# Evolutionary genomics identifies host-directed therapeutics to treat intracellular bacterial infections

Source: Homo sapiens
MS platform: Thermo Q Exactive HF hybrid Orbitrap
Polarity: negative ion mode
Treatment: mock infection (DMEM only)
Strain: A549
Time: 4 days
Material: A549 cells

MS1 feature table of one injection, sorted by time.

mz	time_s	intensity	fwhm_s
716.6320	462	4.3e5	6
938.6889	462	3.5e5	4
864.6109	462	2.5e5	6
642.5611	462	2.0e5	4
1420.2090	462	1.9e5	4
882.7077	463	8.1e5	8
679.6065	463	7.2e5	12
845.6106	463	2.5e5	12
819.5908	463	2.3e5	6
632.5992	463	2.3e5	6
796.5783	463	3.5e5	3
787.6066	463	1.9e5	5
862.6371	463	1.8e5	4
864.6734	463	1.8e5	5
888.7169	464	1.2e6	5
967.7123	464	6.0e5	4
981.7284	464	5.7e5	4
796.6659	464	2.9e5	6
694.6290	464	2.3e5	6
1597.2983	464	2.1e5	8
986.7594	464	1.8e5	6
806.6080	464	1.0e6	6
842.6746	464	9.6e5	5
750.5875	464	7.1e5	5
666.6055	464	6.7e5	5
652.5889	464	4.1e5	5
825.6823	464	4.0e5	5
732.5887	464	3.7e5	12
839.6747	464	2.2e5	7
720.6268	464	1.0e6	5
836.6193	464	4.5e5	5
359.1537	464	2.3e5	15
1571.2845	464	2.3e5	3
792.4303	464	1.7e5	4
273.9790	465	2.3e5	3
708.5450	465	9.7e5	6
858.6995	465	6.6e5	8
1033.7586	465	3.7e5	7
1598.3028	465	2.1e5	7
763.5788	465	1.8e5	21
687.5582	466	9.6e5	4
1010.7540	466	6.5e5	8
310.2025	466	3.6e5	35
877.7232	466	2.5e5	5
338.1974	466	2.4e5	15
292.1919	466	3.0e5	19
670.5432	466	2.8e5	4
878.6873	466	2.7e5	7
707.6396	466	2.1e5	6
972.7354	466	2.0e5	4
958.6806	466	1.8e5	8
888.6707	467	1.6e6	7
903.6896	467	1.2e6	12
704.6208	467	6.5e5	6
673.5421	467	6.1e5	4
731.5855	467	5.6e5	6
1032.7578	467	5.4e5	6
760.6144	467	3.5e5	8
714.5701	467	3.1e5	6
623.5742	467	3.0e5	9
674.6108	467	2.4e5	4
244.0645	467	2.2e5	28
434.3386	467	1.9e5	9
1009.7488	467	8.9e5	9
718.6370	467	6.8e5	5
748.6491	467	5.5e5	6
637.5428	467	4.2e5	4
874.1830	467	2.2e5	4
897.7203	467	2.0e5	6
971.6829	467	2.0e5	4
672.4167	467	1.9e5	19
876.6799	468	1.3e6	8
730.4125	468	6.5e5	4
717.5688	468	5.0e5	7
734.6323	468	2.9e5	6
868.4462	468	2.3e5	5
1018.7436	468	2.1e5	5
623.5258	468	1.9e5	5
1573.2933	468	1.9e5	6
849.6659	468	7.8e5	7
294.1791	468	6.8e5	34
681.5252	468	3.5e5	6
689.6258	468	2.1e5	4
784.6201	468	8.4e5	16
882.4620	468	2.3e5	4
805.6248	468	2.3e5	12
786.5019	468	1.8e5	9
1023.7003	468	1.8e5	13
632.5990	469	2.1e5	4
738.6267	469	2.9e5	5
804.4508	470	9.4e5	4
787.4354	470	1.9e5	4
746.6428	470	1.7e6	4
776.6038	470	1.1e6	5
790.4356	470	7.2e5	5
852.6951	470	3.7e5	5
954.7226	471	1.1e6	6
736.6104	471	3.2e5	5
695.5955	471	7.7e5	4
898.6977	471	7.4e5	6
301.7899	471	6.1e5	9
822.5932	471	3.4e5	3
869.6858	472	1.5e6	5
950.7069	472	3.6e5	5
785.6256	472	3.5e5	15
850.6333	472	7.8e5	7
221.6758	472	4.5e5	5
221.6828	472	3.7e5	5
978.7184	472	3.5e5	6
221.9267	472	3.0e5	5
938.6980	472	2.9e5	6
771.6456	472	2.8e5	8
944.7073	472	2.4e5	5
853.6981	472	2.3e5	5
1060.7699	472	2.2e5	7
557.4944	472	2.1e5	4
807.4251	472	2.0e5	4
743.6611	472	2.0e5	5
221.9334	472	2.0e5	6
1011.7071	472	1.8e5	7
927.6846	472	4.5e5	11
1110.9502	472	3.0e5	5
918.6919	472	3.0e5	4
1082.9193	472	2.8e5	5
900.6773	473	9.7e5	5
1152.8689	473	2.3e5	2
958.7234	473	2.0e5	5
742.6577	473	4.1e5	5
1050.7085	473	3.4e5	4
984.6794	473	3.1e5	4
477.4680	473	2.8e5	6
1120.8623	473	2.7e5	5
908.6824	473	2.3e5	4
662.4402	473	2.1e5	5
986.6618	474	1.6e6	4
966.6930	474	4.6e5	4
655.5529	474	3.8e5	5
683.5685	474	3.1e5	5
222.4195	474	2.4e5	5
395.2655	474	2.3e5	2
937.7063	474	2.2e5	8
1092.8326	474	2.1e5	4
222.4262	474	1.9e5	5
745.6327	474	1.2e6	5
808.6248	474	7.0e5	9
778.6136	474	5.1e5	7
971.6733	474	4.1e5	6
1036.6877	474	3.0e5	4
772.6502	474	2.2e5	7
939.6977	474	2.0e5	5
465.3260	475	2.2e5	21
1083.9218	475	1.9e5	5
641.5362	475	1.9e5	5
561.3040	475	2.5e5	8
1208.8267	475	2.2e5	5
559.3479	475	1.8e5	9
721.6125	476	8.6e5	4
822.6174	476	7.4e5	5
697.6111	476	5.5e5	4
708.5292	476	4.8e5	5
223.0280	476	2.4e5	4
1035.7655	476	6.1e5	14
626.5484	476	2.9e5	9
931.6743	476	2.8e5	10
472.2401	476	2.5e5	5
1315.8729	476	1.8e5	5
667.5533	476	1.2e6	7
684.5430	476	8.9e5	4
751.6220	476	8.5e5	5
657.5246	476	6.9e5	4
996.6895	476	2.9e5	10
671.5968	476	2.6e5	4
1010.7032	476	2.5e5	10
695.5966	477	1.1e6	4
710.5599	477	5.0e5	6
888.6709	477	4.2e5	5
719.5849	477	4.1e5	7
774.6027	477	1.9e5	4
844.6087	477	3.3e5	31
683.5402	477	2.9e5	5
724.6031	477	2.2e5	5
664.5540	478	5.8e5	7
980.7321	478	2.4e5	5
664.6213	478	2.4e5	3
911.6124	478	1.9e5	3
806.5983	479	1.7e6	6
899.6912	479	1.2e6	6
908.6384	479	7.3e5	5
829.6449	479	3.2e5	8
894.6205	479	2.8e5	6
736.6379	479	2.8e5	2
641.5850	479	2.1e5	8
1002.7546	479	2.0e5	4
1061.7806	479	3.6e5	10
901.7420	479	3.5e5	5
964.7074	479	3.4e5	5
679.6082	479	1.9e5	5
708.6157	480	9.7e5	5
940.7049	480	7.9e5	16
720.6162	480	3.8e5	6
